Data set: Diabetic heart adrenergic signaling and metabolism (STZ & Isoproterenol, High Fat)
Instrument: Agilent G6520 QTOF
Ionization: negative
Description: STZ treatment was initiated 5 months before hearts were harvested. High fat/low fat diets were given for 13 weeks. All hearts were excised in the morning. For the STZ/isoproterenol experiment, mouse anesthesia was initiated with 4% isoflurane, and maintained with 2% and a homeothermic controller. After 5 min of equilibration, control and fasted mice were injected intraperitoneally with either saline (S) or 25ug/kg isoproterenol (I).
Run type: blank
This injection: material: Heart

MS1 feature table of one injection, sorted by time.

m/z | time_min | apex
724.658 | 9.33 | 1.4e3
320.872 | 9.35 | 2.6e3
224.990 | 9.35 | 2.6e3
128.029 | 9.35 | 2.5e3
486.783 | 9.35 | 1.9e3
870.515 | 9.35 | 1.6e3
314.879 | 9.37 | 2.8e3
228.911 | 9.37 | 2.2e3
624.700 | 9.37 | 1.9e3
562.767 | 9.37 | 1.9e3
252.952 | 9.37 | 1.9e3
556.741 | 9.37 | 1.8e3
720.660 | 9.37 | 1.8e3
790.591 | 9.37 | 1.7e3
506.748 | 9.37 | 1.6e3
492.801 | 9.37 | 1.4e3
188.036 | 9.38 | 5.6e3
127.043 | 9.38 | 4.7e3
282.955 | 9.38 | 2.5e3
422.835 | 9.38 | 2.5e3
502.916 | 9.38 | 2.2e3
636.652 | 9.38 | 2.1e3
802.550 | 9.38 | 2.0e3
602.736 | 9.38 | 1.9e3
692.642 | 9.38 | 1.9e3
816.539 | 9.38 | 1.9e3
846.549 | 9.38 | 1.8e3
672.662 | 9.38 | 1.7e3
484.785 | 9.38 | 1.7e3
566.779 | 9.38 | 1.7e3
752.582 | 9.38 | 1.6e3
860.518 | 9.38 | 1.6e3
864.516 | 9.38 | 1.5e3
740.613 | 9.38 | 1.4e3
470.744 | 9.38 | 1.4e3
446.953 | 9.40 | 2.0e3
444.800 | 9.40 | 1.9e3
366.873 | 9.40 | 1.7e3
208.945 | 9.40 | 1.7e3
620.715 | 9.40 | 1.4e3
